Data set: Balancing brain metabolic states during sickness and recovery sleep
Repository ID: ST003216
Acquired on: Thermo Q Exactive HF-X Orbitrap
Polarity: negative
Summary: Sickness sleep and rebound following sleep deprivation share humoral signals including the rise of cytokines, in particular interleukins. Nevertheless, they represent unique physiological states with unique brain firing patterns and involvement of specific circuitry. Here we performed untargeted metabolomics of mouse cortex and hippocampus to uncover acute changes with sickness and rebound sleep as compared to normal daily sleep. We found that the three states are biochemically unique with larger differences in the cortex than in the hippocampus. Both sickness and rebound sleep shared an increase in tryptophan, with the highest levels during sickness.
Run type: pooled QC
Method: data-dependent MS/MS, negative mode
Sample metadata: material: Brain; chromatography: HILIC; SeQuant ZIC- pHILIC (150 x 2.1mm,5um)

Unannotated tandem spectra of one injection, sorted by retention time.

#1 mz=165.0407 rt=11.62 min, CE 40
149.0095 [100]
121.0295 [44]
165.0406 [26]
79.9574 [13]
74.9908 [11]
75.0086 [4]
91.0219 [4]
78.9589 [4]
156.9458 [4]

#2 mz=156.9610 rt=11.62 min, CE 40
78.9590 [100]

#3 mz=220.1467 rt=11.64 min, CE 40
220.1470 [100]
205.1235 [28]
148.0529 [6]
78.9587 [2]
210.8904 [1]
55.0364 [1]

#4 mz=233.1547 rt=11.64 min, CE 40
233.1547 [100]
78.9590 [13]
110.9308 [2]

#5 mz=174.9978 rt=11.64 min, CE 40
156.9460 [100]
78.9590 [41]

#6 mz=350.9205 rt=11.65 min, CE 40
174.9566 [100]
156.9460 [73]
78.9589 [18]

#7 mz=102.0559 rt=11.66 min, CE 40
102.0559 [100]
73.0293 [34]
62.0518 [7]
93.8942 [7]

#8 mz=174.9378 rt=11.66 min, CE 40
156.9460 [100]
78.9590 [44]

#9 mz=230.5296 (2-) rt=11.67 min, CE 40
78.9590 [100]
134.0473 [35]
206.0683 [19]
247.8423 [8]
228.6136 [8]
172.5241 [8]
115.0036 [7]
162.0783 [6]
230.5303 [6]
208.5341 [5]
71.0138 [5]
266.0896 [4]

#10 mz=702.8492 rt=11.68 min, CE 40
174.9566 [100]
156.9460 [61]
350.9207 [38]
78.9588 [7]

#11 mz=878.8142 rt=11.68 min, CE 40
174.9567 [100]
156.9461 [61]
350.9206 [33]
78.9589 [8]
526.8848 [4]

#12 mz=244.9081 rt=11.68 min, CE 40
244.9083 [100]
231.9712 [5]
78.9585 [4]
102.4800 [3]
110.2272 [3]
51.3501 [3]

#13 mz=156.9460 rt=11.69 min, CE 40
78.9590 [100]
156.9461 [86]

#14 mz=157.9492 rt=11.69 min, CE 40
78.9590 [100]
157.9496 [78]
79.9633 [8]
80.9633 [7]

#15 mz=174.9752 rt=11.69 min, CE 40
156.9461 [100]
78.9590 [42]

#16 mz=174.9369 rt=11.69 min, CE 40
156.9460 [100]
78.9590 [39]

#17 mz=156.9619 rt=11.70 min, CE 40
78.9590 [100]

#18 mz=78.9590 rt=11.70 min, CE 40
78.9590 [100]

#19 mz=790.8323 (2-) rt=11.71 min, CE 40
174.9567 [100]
156.9460 [49]
350.9210 [44]
526.8846 [14]

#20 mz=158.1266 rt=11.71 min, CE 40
78.9591 [100]
158.1269 [22]
80.9633 [17]
79.9634 [7]

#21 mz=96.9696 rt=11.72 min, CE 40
78.9590 [100]
96.9696 [17]

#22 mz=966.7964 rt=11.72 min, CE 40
174.9567 [100]
156.9460 [59]
350.9208 [39]
78.9590 [10]
526.8851 [10]

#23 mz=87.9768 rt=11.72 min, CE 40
78.9590 [100]
80.9633 [65]

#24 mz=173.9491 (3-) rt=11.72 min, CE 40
156.9460 [100]
78.9590 [30]

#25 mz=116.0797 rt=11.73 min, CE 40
99.9257 [100]
116.0797 [17]
73.0293 [8]

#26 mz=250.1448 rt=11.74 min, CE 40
250.1450 [100]
78.9589 [13]
231.8737 [11]
178.0505 [11]
216.8508 [7]
179.0591 [4]
218.1175 [3]
235.1192 [2]
153.0068 [2]
205.1213 [2]
244.8564 [2]
88.8625 [2]
233.1443 [1]
137.0236 [1]

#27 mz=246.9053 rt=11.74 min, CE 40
246.9058 [100]
78.9590 [7]
228.8767 [7]

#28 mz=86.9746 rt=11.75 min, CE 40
78.9590 [100]

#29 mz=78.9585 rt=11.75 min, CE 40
78.9590 [100]

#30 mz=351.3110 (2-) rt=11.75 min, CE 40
174.9566 [100]
156.9460 [70]
78.9589 [11]

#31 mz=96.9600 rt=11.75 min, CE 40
78.9590 [100]
96.9601 [26]

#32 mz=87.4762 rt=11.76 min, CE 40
78.9590 [100]

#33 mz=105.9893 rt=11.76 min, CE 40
59.9963 [100]
78.9590 [41]
105.9895 [14]

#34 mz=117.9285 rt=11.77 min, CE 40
117.9285 [100]
100.9258 [22]
74.0246 [1]

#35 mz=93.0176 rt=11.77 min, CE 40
74.9907 [100]
76.9876 [54]
73.0115 [37]
65.0395 [27]

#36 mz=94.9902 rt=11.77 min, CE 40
78.9589 [100]
76.9699 [83]
94.9903 [71]

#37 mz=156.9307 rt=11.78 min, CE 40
78.9590 [100]

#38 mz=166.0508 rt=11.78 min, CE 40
166.0538 [100]
79.9573 [50]
68.9957 [19]
156.9462 [10]
78.9590 [8]
136.0528 [5]
150.0094 [4]
80.9651 [3]

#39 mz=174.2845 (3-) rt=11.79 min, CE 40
156.9458 [100]
78.9589 [25]

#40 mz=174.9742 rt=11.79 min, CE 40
156.9460 [100]
78.9590 [43]

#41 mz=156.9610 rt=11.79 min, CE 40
78.9590 [100]

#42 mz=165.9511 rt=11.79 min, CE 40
79.9573 [100]
156.9460 [21]
78.9590 [15]
68.9957 [13]
136.0530 [10]
150.0093 [10]
80.9651 [8]

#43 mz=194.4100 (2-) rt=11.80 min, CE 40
78.9589 [100]
176.8953 [58]
156.9451 [35]
185.4051 [26]
96.9598 [18]
231.6177 [18]
309.8608 [16]
76.9798 [14]
304.2873 [13]
231.8748 [12]
291.8497 [11]
98.7272 [9]
101.8194 [8]
283.5085 [8]

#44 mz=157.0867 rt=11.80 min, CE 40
78.9590 [100]

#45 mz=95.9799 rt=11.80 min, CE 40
78.9590 [100]
77.9695 [86]
95.9801 [40]

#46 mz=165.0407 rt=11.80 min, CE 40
149.0094 [100]
121.0294 [44]
165.0404 [24]
78.9590 [12]
74.9905 [10]
156.9465 [8]
79.9572 [7]
91.0220 [7]

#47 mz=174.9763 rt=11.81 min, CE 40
156.9461 [100]
78.9590 [42]

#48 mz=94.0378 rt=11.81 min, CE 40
94.0377 [100]
78.9590 [51]
76.9700 [48]
66.0348 [8]
75.9900 [4]

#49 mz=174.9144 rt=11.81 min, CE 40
156.9461 [100]
78.9590 [43]

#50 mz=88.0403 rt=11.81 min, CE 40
78.9590 [100]
80.9633 [89]
88.0404 [36]

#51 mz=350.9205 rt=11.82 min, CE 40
174.9566 [100]
156.9460 [84]
78.9589 [20]

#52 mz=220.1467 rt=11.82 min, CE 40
220.1466 [100]
205.1234 [26]
148.0530 [7]
55.0362 [1]

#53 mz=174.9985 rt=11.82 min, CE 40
156.9461 [100]
78.9590 [41]

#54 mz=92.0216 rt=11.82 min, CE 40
75.9902 [100]
74.9908 [29]
92.0207 [16]
75.9942 [14]
60.9667 [6]
59.9671 [6]

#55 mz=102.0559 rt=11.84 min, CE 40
102.0558 [100]
73.0293 [46]
81.2745 [9]
50.2924 [9]

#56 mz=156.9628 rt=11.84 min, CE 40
78.9590 [100]

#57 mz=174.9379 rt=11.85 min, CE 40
156.9460 [100]
78.9590 [42]

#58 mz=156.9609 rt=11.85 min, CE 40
78.9590 [100]

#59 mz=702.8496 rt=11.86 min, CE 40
174.9566 [100]
156.9460 [65]
350.9206 [42]
78.9588 [8]

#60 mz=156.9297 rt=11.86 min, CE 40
78.9590 [100]

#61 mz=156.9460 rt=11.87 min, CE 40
78.9590 [100]
156.9460 [88]

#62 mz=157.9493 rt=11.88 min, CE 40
78.9590 [100]
157.9496 [74]
79.9632 [8]
80.9632 [7]

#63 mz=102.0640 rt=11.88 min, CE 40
102.0640 [100]
73.0294 [46]

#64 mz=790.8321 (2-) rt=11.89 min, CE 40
174.9567 [100]
156.9460 [43]
350.9208 [40]
526.8851 [13]

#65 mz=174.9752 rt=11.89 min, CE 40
156.9460 [100]
78.9590 [42]

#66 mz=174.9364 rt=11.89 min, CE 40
156.9460 [100]
78.9590 [43]

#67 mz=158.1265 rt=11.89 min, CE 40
78.9590 [100]
158.1267 [24]
80.9632 [15]
79.9631 [6]

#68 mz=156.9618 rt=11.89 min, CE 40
78.9590 [100]

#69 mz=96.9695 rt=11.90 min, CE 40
78.9590 [100]
96.9693 [17]

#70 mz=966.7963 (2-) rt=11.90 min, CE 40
174.9566 [100]
350.9206 [43]
156.9460 [43]
526.8848 [24]
702.8487 [6]

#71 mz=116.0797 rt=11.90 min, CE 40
99.9257 [100]
116.0798 [17]
73.0294 [9]

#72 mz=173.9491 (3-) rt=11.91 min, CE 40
156.9460 [100]
78.9590 [26]
88.0403 [5]

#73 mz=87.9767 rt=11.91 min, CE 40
78.9590 [100]
80.9632 [69]

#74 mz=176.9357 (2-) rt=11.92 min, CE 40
158.9502 [100]
78.9590 [58]
156.9460 [20]
80.9632 [18]
158.9276 [12]
176.9357 [11]

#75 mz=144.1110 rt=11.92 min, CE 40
144.1109 [100]
99.9257 [42]
101.0604 [8]
84.3438 [6]
62.7172 [6]
53.0964 [6]

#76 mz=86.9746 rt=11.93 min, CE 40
78.9590 [100]

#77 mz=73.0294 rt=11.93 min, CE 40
73.0294 [100]
63.0353 [1]

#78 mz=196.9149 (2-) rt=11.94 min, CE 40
78.9590 [100]
178.8839 [12]
187.9097 [8]
156.9457 [7]
236.8836 [5]
116.9284 [5]
254.8933 [4]

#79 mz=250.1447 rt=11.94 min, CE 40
250.1449 [100]
178.0508 [11]
231.8747 [10]
78.9589 [10]
216.8512 [8]
179.0580 [5]
218.1179 [4]
234.1136 [2]
244.8574 [2]
153.0058 [2]
146.9291 [1]

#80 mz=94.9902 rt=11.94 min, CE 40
78.9590 [100]
76.9700 [95]
94.9904 [74]

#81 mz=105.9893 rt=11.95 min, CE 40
59.9963 [100]
78.9590 [46]
105.9890 [12]

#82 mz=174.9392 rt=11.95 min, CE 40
156.9460 [100]
78.9590 [44]

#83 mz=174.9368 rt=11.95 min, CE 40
156.9460 [100]
78.9590 [42]

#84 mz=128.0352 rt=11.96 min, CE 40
128.0352 [100]
82.0295 [1]

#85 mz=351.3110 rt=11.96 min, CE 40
174.9566 [100]
156.9460 [79]
78.9590 [21]

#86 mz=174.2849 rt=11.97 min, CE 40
156.9459 [100]
78.9590 [43]

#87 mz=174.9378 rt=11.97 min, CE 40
156.9461 [100]
78.9590 [45]

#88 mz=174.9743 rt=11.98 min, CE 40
156.9461 [100]
78.9590 [43]

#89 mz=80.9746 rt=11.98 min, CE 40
80.9746 [100]
78.9590 [99]
62.9639 [6]

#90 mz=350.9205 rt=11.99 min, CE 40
174.9567 [100]
156.9461 [94]
78.9590 [25]

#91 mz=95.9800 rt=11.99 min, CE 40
78.9590 [100]
77.9696 [88]
95.9802 [41]
